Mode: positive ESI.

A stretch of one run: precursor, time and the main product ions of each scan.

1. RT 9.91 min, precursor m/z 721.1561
big peaks (> 30 %) at m/z 721.1613.
mid-size peaks (5–30 %) at m/z 101.0945, 117.0880, 232.1188, 247.8284, 456.8268, 497.2715, 551.0355, 713.4700, 718.4955, 718.8303, 719.1808, 719.4189, 719.5007.

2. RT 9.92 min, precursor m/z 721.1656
big peaks (> 30 %) at m/z 721.1590.
mid-size peaks (5–30 %) at m/z 117.0896, 175.1323, 281.8506, 309.0015, 323.0000, 417.2903, 439.2399, 461.3062, 551.7321, 605.3538, 719.0180, 719.5180, 719.6064.

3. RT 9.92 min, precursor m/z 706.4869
big peaks (> 30 %) at m/z 706.4829.
mid-size peaks (5–30 %) at m/z 291.2198, 323.1465, 351.2192, 375.2145, 390.3062, 400.2244, 403.2187, 534.9096, 662.9822, 687.1494, 698.9829, 703.5035, 704.0036.

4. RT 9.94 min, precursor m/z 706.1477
big peaks (> 30 %) at m/z 706.1508.
mid-size peaks (5–30 %) at m/z 117.0936, 124.0840, 215.1465, 363.9186, 385.1793, 466.3043, 534.9833, 546.3616, 646.8016, 691.1720, 691.7202, 702.7207, 703.4865.

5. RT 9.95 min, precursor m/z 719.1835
big peaks (> 30 %) at m/z 186.1231, 251.0925, 268.1816, 320.8830, 379.7325, 420.9388, 433.2745, 524.3510, 664.7376, 679.4827, 680.4561, 700.3424, 716.0323, 717.5008.

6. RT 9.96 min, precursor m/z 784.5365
big peaks (> 30 %) at m/z 782.5358, 784.5362.
mid-size peaks (5–30 %) at m/z 117.0927, 280.1163, 299.8446, 369.2540, 436.9734, 685.2085, 758.4726, 762.8725, 773.9836, 781.3236, 782.6174, 782.9078.

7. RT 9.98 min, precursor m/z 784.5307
big peaks (> 30 %) at m/z 784.5339.
mid-size peaks (5–30 %) at m/z 99.0829, 117.0944, 233.1717, 503.3127, 730.8049, 765.2203, 781.5215, 781.5609, 781.6210, 782.2722, 782.5475, 782.6115, 782.8739.

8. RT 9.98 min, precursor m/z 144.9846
big peaks (> 30 %) at m/z 121.9667, 131.9618, 144.9816.
mid-size peaks (5–30 %) at m/z 123.9642.

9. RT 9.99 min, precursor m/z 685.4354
big peaks (> 30 %) at m/z 685.4405.
mid-size peaks (5–30 %) at m/z 253.1002, 307.1529, 333.2143, 525.2947, 621.1407, 637.9710, 680.4828, 681.1828, 682.5755, 683.4639.
small peaks (≤ 5 %) at m/z 149.1315, 682.4549, 683.7769.

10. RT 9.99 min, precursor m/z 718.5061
big peaks (> 30 %) at m/z 108.0874, 115.0761, 136.0562, 197.1166, 233.1690, 293.1940, 309.1294, 337.2036, 361.1911, 431.2750, 447.3001, 467.3103, 537.3486, 635.2205.

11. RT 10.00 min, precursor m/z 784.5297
big peaks (> 30 %) at m/z 784.5328.
mid-size peaks (5–30 %) at m/z 125.0853, 173.0798, 186.1229, 305.8657, 395.0147, 455.3031, 664.4465, 706.4810, 739.2412, 781.5258, 782.2880, 782.5462, 782.8953.

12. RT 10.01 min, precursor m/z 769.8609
big peaks (> 30 %) at m/z 769.8517.
mid-size peaks (5–30 %) at m/z 87.0488, 175.1256, 233.1643, 249.1683, 325.9655, 355.2602, 386.1853, 491.3229, 663.9421, 699.9263, 758.4638, 766.8602, 767.5861.

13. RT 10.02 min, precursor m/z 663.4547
big peaks (> 30 %) at m/z 495.2634, 551.3301, 607.3961, 663.4608.
mid-size peaks (5–30 %) at m/z 205.1277, 207.1169, 327.0784, 383.1433, 439.1909, 496.2529, 497.2635, 552.3310, 608.3680, 661.4102.

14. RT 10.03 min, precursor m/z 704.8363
big peaks (> 30 %) at m/z 101.1023, 203.0488, 233.1797, 281.2527, 330.2215, 447.2879, 597.6718, 661.9782, 699.1602, 701.4527, 702.2878, 702.4940, 702.5405, 702.6893.

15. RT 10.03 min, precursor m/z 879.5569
big peaks (> 30 %) at m/z 217.1047.
mid-size peaks (5–30 %) at m/z 196.1242, 215.1352, 217.0383, 218.1007, 292.2216, 337.0630, 376.8615, 398.2915, 725.4775, 821.5741, 840.0739, 875.9366, 877.2574.

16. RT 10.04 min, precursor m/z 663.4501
big peaks (> 30 %) at m/z 327.0749, 383.1380, 439.2067, 495.2618, 551.3273, 663.4568.
mid-size peaks (5–30 %) at m/z 496.2730, 552.3258, 607.3888, 607.4391, 608.3940, 609.3876, 661.0720, 661.5334.

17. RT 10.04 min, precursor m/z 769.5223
big peaks (> 30 %) at m/z 769.5209.
mid-size peaks (5–30 %) at m/z 109.0711, 110.0704, 183.0346, 239.8305, 291.8587, 320.2408, 349.9039, 365.1023, 452.2927, 500.8472, 679.4851, 759.5769, 767.8597.

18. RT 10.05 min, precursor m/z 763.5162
big peaks (> 30 %) at m/z 101.0703.
mid-size peaks (5–30 %) at m/z 98.0703, 102.0708, 244.1610, 409.2964, 424.1310, 439.2067, 480.8214, 523.2941, 620.4092, 663.4597, 706.4912, 706.8201, 740.7710.

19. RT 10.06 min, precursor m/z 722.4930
big peaks (> 30 %) at m/z 685.4369.
mid-size peaks (5–30 %) at m/z 383.1430, 439.2032, 495.2678, 551.3275, 607.3894, 663.4596, 664.4603, 686.4415, 720.8225.
small peaks (≤ 5 %) at m/z 552.3228, 665.4664.

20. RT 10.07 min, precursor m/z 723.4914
big peaks (> 30 %) at m/z 685.4357.
mid-size peaks (5–30 %) at m/z 439.2046, 495.2659, 551.3310, 607.3900, 663.4556, 686.4417, 687.4386, 720.8224, 721.4984.
small peaks (≤ 5 %) at m/z 383.1399.

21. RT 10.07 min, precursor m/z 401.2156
big peaks (> 30 %) at m/z 399.3079.
mid-size peaks (5–30 %) at m/z 126.9646, 147.1206, 262.0536, 264.0325, 278.0808, 345.6893, 352.6773, 353.6801, 354.1807, 401.2148.
small peaks (≤ 5 %) at m/z 115.9653, 190.9074, 311.0244.

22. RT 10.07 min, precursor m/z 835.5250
big peaks (> 30 %) at m/z 173.0780.
mid-size peaks (5–30 %) at m/z 174.0849, 832.8926, 833.2336, 833.5561, 833.8935.
small peaks (≤ 5 %) at m/z 175.0863, 831.8967.

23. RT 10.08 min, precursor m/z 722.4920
big peaks (> 30 %) at m/z 663.4515, 685.4354.
mid-size peaks (5–30 %) at m/z 439.2048, 495.2664, 551.3289, 607.3895, 664.4573, 686.4373, 720.8264.

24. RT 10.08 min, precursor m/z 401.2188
big peaks (> 30 %) at m/z 399.3089.
mid-size peaks (5–30 %) at m/z 115.9650, 119.9567, 139.0629, 159.9724, 220.0809, 222.0172, 349.0101, 352.6849, 353.6714, 368.0067, 369.2079, 374.6810, 382.1999.

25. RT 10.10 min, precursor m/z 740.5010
big peaks (> 30 %) at m/z 738.5132, 740.5023.
mid-size peaks (5–30 %) at m/z 175.1278, 193.0846, 195.8011, 233.1748, 282.2770, 438.2900, 571.0604, 736.2581, 737.4922, 738.0402, 738.7630, 738.8663.

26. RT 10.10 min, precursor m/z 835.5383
big peaks (> 30 %) at m/z 173.0778.
mid-size peaks (5–30 %) at m/z 157.1075, 174.0816, 211.1023, 591.0758, 784.5339, 832.1053, 832.6031, 832.8870, 833.2244, 833.3006, 833.5701, 833.6346, 833.9014.

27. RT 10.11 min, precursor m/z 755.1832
big peaks (> 30 %) at m/z 751.5126, 755.1790.
mid-size peaks (5–30 %) at m/z 108.0895, 267.1754, 281.8665, 359.2375, 519.3501, 675.9958, 685.4328, 692.5002, 701.1188, 747.5220, 753.1919, 753.5128.

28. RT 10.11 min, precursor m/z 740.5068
big peaks (> 30 %) at m/z 738.4953, 740.5101.
mid-size peaks (5–30 %) at m/z 407.0597, 497.3144, 499.0022, 518.3352, 685.4318, 694.0032, 699.9785, 708.0058, 734.9328, 737.5027, 738.2953, 738.7503.

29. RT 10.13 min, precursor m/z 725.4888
big peaks (> 30 %) at m/z 685.4351, 686.4363.
mid-size peaks (5–30 %) at m/z 302.2112, 383.1439, 439.2025, 543.3299, 551.3241, 687.4372, 721.4960, 723.5177, 723.8806.
small peaks (≤ 5 %) at m/z 611.9021, 721.8361, 723.4560.

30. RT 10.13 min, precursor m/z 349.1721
big peaks (> 30 %) at m/z 89.0585, 115.0123, 123.0478, 148.9882, 152.1103, 170.0941, 191.0993, 217.0784, 221.0498, 227.1920, 291.1134, 331.1997, 333.2252, 334.2000.

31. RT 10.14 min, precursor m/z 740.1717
big peaks (> 30 %) at m/z 738.5179, 740.1724.
mid-size peaks (5–30 %) at m/z 108.0893, 245.1930, 305.8656, 307.8712, 380.2479, 525.3461, 559.0108, 685.4313, 736.3790, 737.3660, 737.4971, 738.0251.

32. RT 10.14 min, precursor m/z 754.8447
big peaks (> 30 %) at m/z 754.8461.
mid-size peaks (5–30 %) at m/z 247.8255, 339.2171, 460.3088, 543.3683, 690.4651, 727.9902, 728.5983, 736.9711, 738.7513, 751.4898, 751.6479, 752.6191, 753.1865.

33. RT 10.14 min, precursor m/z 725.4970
big peaks (> 30 %) at m/z 685.4391, 686.4379, 725.5021.
mid-size peaks (5–30 %) at m/z 87.0540, 206.1433, 232.1163, 310.1927, 378.9934, 409.7582, 687.4311, 721.1481, 723.5112, 723.6907, 723.9945.

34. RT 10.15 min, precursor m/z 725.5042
big peaks (> 30 %) at m/z 685.4351, 686.4364.
mid-size peaks (5–30 %) at m/z 109.0996, 233.1853, 302.2132, 302.7137, 325.2106, 495.2657, 544.3297, 687.4487, 699.4810, 721.5954, 721.8370, 723.1587.

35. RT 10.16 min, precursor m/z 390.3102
big peaks (> 30 %) at m/z 390.3104.
mid-size peaks (5–30 %) at m/z 149.0207, 221.0793, 346.0482, 373.0373.
small peaks (≤ 5 %) at m/z 281.1599.

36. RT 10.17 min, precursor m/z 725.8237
big peaks (> 30 %) at m/z 685.4333, 686.4379, 723.4900, 724.0023, 724.2560.
mid-size peaks (5–30 %) at m/z 175.1304, 206.1383, 215.1458, 329.8920, 383.1328, 663.4492, 687.4400, 723.1725, 723.8770.

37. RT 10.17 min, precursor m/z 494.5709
big peaks (> 30 %) at m/z 494.5652.
small peaks (≤ 5 %) at m/z 157.0423, 179.0102, 186.9867, 193.0902, 209.0033, 268.3049, 283.2598, 297.1322, 305.1394, 439.2038, 450.9779, 471.7977, 492.5643.

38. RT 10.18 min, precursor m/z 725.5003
big peaks (> 30 %) at m/z 685.4386, 686.4331, 725.4934.
mid-size peaks (5–30 %) at m/z 165.0457, 221.0208, 233.1922, 265.1483, 293.2030, 467.3211, 495.2703, 722.7225, 723.2910, 723.4956, 723.9550.

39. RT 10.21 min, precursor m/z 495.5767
big peaks (> 30 %) at m/z 116.0757, 195.1000, 209.1143, 217.0813, 251.0769, 251.1296, 261.1203, 267.1644, 282.2805, 307.1495, 308.1218, 408.7888, 413.1302, 493.3087.

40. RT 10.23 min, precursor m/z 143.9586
big peaks (> 30 %) at m/z 121.9660, 131.9616.
mid-size peaks (5–30 %) at m/z 114.9560, 126.1292, 127.9682, 136.9703.
small peaks (≤ 5 %) at m/z 103.9555.

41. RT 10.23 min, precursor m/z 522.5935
big peaks (> 30 %) at m/z 522.5983.
mid-size peaks (5–30 %) at m/z 520.5748.
small peaks (≤ 5 %) at m/z 82.9474, 111.0817, 111.1125, 145.0020, 209.0957, 261.1296, 267.1570, 281.1346, 295.2744, 353.2219, 356.9966, 466.5255.

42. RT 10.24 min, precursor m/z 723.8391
big peaks (> 30 %) at m/z 138.1073, 244.1661, 267.8419, 302.2076, 325.2199, 331.2520, 409.2710, 666.4321, 685.0665, 685.4445, 686.4301, 698.4650, 711.4866, 721.4017.

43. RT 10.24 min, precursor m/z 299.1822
big peaks (> 30 %) at m/z 299.1843.
mid-size peaks (5–30 %) at m/z 85.9944, 89.0643, 125.0866, 132.0804, 133.0859, 213.0940, 215.9625, 282.2806.
small peaks (≤ 5 %) at m/z 132.9812, 201.1158, 211.1100, 297.1118, 297.1521.

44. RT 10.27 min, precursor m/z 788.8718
big peaks (> 30 %) at m/z 788.8646.
mid-size peaks (5–30 %) at m/z 108.0855, 117.0908, 247.8293, 250.2424, 313.1299, 336.9842, 537.3839, 661.9507, 684.9443, 737.2575, 740.8361, 785.9156, 787.2105.

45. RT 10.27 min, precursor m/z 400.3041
big peaks (> 30 %) at m/z 101.9391, 114.0875, 116.9697, 137.0592, 157.0067, 183.1024, 203.0195, 207.9597, 277.9638, 300.0858, 313.1351, 318.9313, 382.4050, 398.1509.

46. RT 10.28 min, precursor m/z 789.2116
big peaks (> 30 %) at m/z 789.2085.
mid-size peaks (5–30 %) at m/z 124.0884, 423.0659, 447.3080, 474.3118, 565.7159, 687.6929, 773.7648, 785.5333, 785.6304, 786.7870, 787.2207, 787.4111, 787.5638.

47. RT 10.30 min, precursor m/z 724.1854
big peaks (> 30 %) at m/z 322.2170, 335.1862, 685.4396, 686.4318, 719.0733.
mid-size peaks (5–30 %) at m/z 99.0905, 280.8452, 282.2685, 447.2857, 562.8760, 599.6622, 663.4713, 721.4607, 724.1932.

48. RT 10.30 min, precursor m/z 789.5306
big peaks (> 30 %) at m/z 158.9875, 166.1273, 254.1749, 293.1897, 313.7001, 446.2556, 596.3472, 620.0911, 678.4491, 682.3752, 785.5914, 786.3987, 787.0333, 787.2258.

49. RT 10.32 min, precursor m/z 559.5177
big peaks (> 30 %) at m/z 559.5207.
mid-size peaks (5–30 %) at m/z 557.2661.
small peaks (≤ 5 %) at m/z 82.9474, 157.0875, 176.0701, 195.0659, 205.0635, 277.1187, 277.2733, 332.2042, 466.5273, 490.0015, 548.2248, 557.1843.

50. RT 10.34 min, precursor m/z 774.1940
big peaks (> 30 %) at m/z 770.6319, 771.6282, 774.1857.
mid-size peaks (5–30 %) at m/z 189.0889, 237.1393, 487.3371, 511.3429, 544.3562, 570.7113, 726.4866, 739.0107, 761.6063, 767.5191, 771.0128.

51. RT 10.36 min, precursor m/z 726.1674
big peaks (> 30 %) at m/z 685.4409, 726.1638.
mid-size peaks (5–30 %) at m/z 117.0895, 228.8097, 257.8387, 317.9020, 383.1479, 525.3663, 545.3669, 559.0220, 720.5240, 723.4989, 724.0288, 724.5023.

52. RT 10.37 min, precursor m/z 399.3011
big peaks (> 30 %) at m/z 399.3068.
mid-size peaks (5–30 %) at m/z 135.0009, 209.0783, 253.1071, 339.1913, 343.1985, 351.1362, 351.2557, 358.0077, 360.0684, 382.3961, 397.2952.
small peaks (≤ 5 %) at m/z 101.0813, 190.9645.

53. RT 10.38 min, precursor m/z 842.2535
big peaks (> 30 %) at m/z 842.2500.
mid-size peaks (5–30 %) at m/z 243.8135, 406.0606, 496.3287, 764.0862, 837.9058, 838.2393, 838.2831, 838.5847, 839.5665, 839.9100, 840.0991, 840.2552, 840.6076.

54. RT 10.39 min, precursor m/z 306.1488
big peaks (> 30 %) at m/z 167.9909, 189.1116, 209.9657, 215.0521, 230.0770, 242.0214, 246.8848, 289.0377.

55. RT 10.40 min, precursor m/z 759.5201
big peaks (> 30 %) at m/z 759.5131.
mid-size peaks (5–30 %) at m/z 108.0867, 123.0409, 200.0050, 217.1067, 273.1959, 280.8565, 458.8033, 679.4408, 723.9653, 724.8143, 755.2648, 757.0189, 757.6175.

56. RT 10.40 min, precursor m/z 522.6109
big peaks (> 30 %) at m/z 107.0846, 169.9727, 181.0475, 213.0365, 270.3202, 291.1862, 295.1129, 348.1795, 365.2033, 384.9255, 395.2325, 441.9808, 481.2837, 500.9331.

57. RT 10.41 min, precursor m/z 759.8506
big peaks (> 30 %) at m/z 759.8513.
mid-size peaks (5–30 %) at m/z 186.1192, 215.1534, 362.7256, 492.9711, 588.5338, 692.9860, 699.4619, 723.6897, 738.7499, 741.5015, 757.5375, 757.6289, 758.2210.

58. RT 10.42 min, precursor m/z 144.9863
big peaks (> 30 %) at m/z 121.9655, 131.9620.
mid-size peaks (5–30 %) at m/z 144.9832.

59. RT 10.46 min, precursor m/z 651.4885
big peaks (> 30 %) at m/z 651.4909.
mid-size peaks (5–30 %) at m/z 191.0681, 255.1391, 261.0163, 265.1216, 339.1748, 353.0450, 367.2135, 388.7477, 435.1018, 569.0290, 599.5638, 608.3955, 649.4013.

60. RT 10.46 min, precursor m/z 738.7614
big peaks (> 30 %) at m/z 735.1677, 738.7588.
mid-size peaks (5–30 %) at m/z 175.1365, 305.8664, 306.2286, 350.2343, 463.3175, 496.3277, 563.3975, 609.0839, 677.4516, 732.5358, 735.4723, 735.8777.

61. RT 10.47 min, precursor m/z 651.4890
big peaks (> 30 %) at m/z 651.4879.
mid-size peaks (5–30 %) at m/z 134.9984, 141.0570, 200.9767, 236.2364, 288.8167, 415.2012, 450.9995, 491.2783, 517.0281, 583.2640, 648.9307, 649.4517, 649.5719.

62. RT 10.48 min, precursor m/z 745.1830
big peaks (> 30 %) at m/z 745.1785.
mid-size peaks (5–30 %) at m/z 184.8895, 209.0619, 244.1649, 267.1755, 437.2856, 474.2675, 644.4113, 685.4396, 724.7827, 728.3442, 737.4918, 742.7548, 743.5238.

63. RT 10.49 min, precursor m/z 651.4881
big peaks (> 30 %) at m/z 649.4490, 651.4968.
mid-size peaks (5–30 %) at m/z 203.0912, 208.1471, 219.9764, 277.0647, 310.3391, 351.2131, 422.2343, 556.2872, 611.0172, 648.6829, 648.7188, 648.7789.

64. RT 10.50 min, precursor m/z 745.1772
big peaks (> 30 %) at m/z 745.1778.
mid-size peaks (5–30 %) at m/z 307.7028, 389.2521, 402.9276, 742.4995, 742.5408, 743.5433.
small peaks (≤ 5 %) at m/z 101.0720, 268.1169, 271.9334, 330.2279, 674.6171, 713.9619, 743.2610.

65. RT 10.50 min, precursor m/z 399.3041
big peaks (> 30 %) at m/z 399.3071.
mid-size peaks (5–30 %) at m/z 115.9635, 126.9783, 135.0025, 135.1091, 179.9552, 246.9170, 269.9358, 339.0081, 353.3994, 382.3983, 397.2186, 397.2840, 397.3248.

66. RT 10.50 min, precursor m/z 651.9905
big peaks (> 30 %) at m/z 651.9889.
mid-size peaks (5–30 %) at m/z 196.1076, 217.1045, 257.1307, 311.1524, 331.1494, 369.3708, 415.2024, 456.2362, 649.0297, 649.3524, 649.4435, 649.5223, 650.4601.
